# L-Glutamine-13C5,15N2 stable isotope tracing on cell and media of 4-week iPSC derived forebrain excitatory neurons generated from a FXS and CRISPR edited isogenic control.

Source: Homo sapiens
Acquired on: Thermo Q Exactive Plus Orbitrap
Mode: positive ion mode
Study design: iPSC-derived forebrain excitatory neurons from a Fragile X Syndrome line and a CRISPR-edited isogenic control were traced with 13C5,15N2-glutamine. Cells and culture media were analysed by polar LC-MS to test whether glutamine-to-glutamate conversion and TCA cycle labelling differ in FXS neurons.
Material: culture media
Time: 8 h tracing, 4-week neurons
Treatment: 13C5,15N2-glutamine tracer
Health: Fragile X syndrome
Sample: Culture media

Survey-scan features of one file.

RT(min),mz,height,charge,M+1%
12.90,130.159,1.5e6,-,-
12.90,123.041,1.4e6,-,-
12.90,115.123,1.1e6,-,-
12.95,114.092,1.1e6,-,-
12.97,130.159,1.7e6,-,-
12.99,100.113,1.1e6,-,-
13.02,175.119,5.3e7,1,6
13.02,181.139,5.3e6,-,-
13.04,74.097,1.0e7,-,-
13.04,88.076,5.9e6,-,-
13.11,88.076,6.4e6,-,-
13.11,123.056,2.7e6,-,-
13.11,111.092,2.5e6,-,-
13.11,116.071,2.3e6,-,-
13.14,113.108,4.6e6,-,-
13.14,123.041,1.3e6,-,-
13.21,123.056,3.0e6,-,-
13.28,72.081,3.2e6,-,-
13.33,130.159,1.7e6,-,-
13.48,74.097,1.1e7,-,-
13.48,123.056,2.9e6,-,-
13.77,123.056,2.6e6,-,-
13.96,116.071,2.2e6,-,-
14.03,171.149,4.1e6,-,-
14.03,123.056,3.0e6,-,-
14.06,72.081,4.1e6,-,-
14.10,88.076,6.8e6,-,-
14.13,130.159,1.7e6,-,-
14.18,74.097,1.1e7,-,-
14.22,123.041,1.5e6,-,-
14.27,72.081,4.3e6,-,-
14.34,114.092,1.4e6,-,-
14.39,74.097,1.0e7,-,-
14.49,72.081,4.2e6,-,-
14.49,123.056,3.1e6,-,-
14.71,72.081,4.4e6,-,-
14.73,88.076,6.2e6,-,-
14.80,88.076,6.2e6,-,-
14.83,74.097,9.9e6,-,-
14.83,158.165,1.4e6,-,-
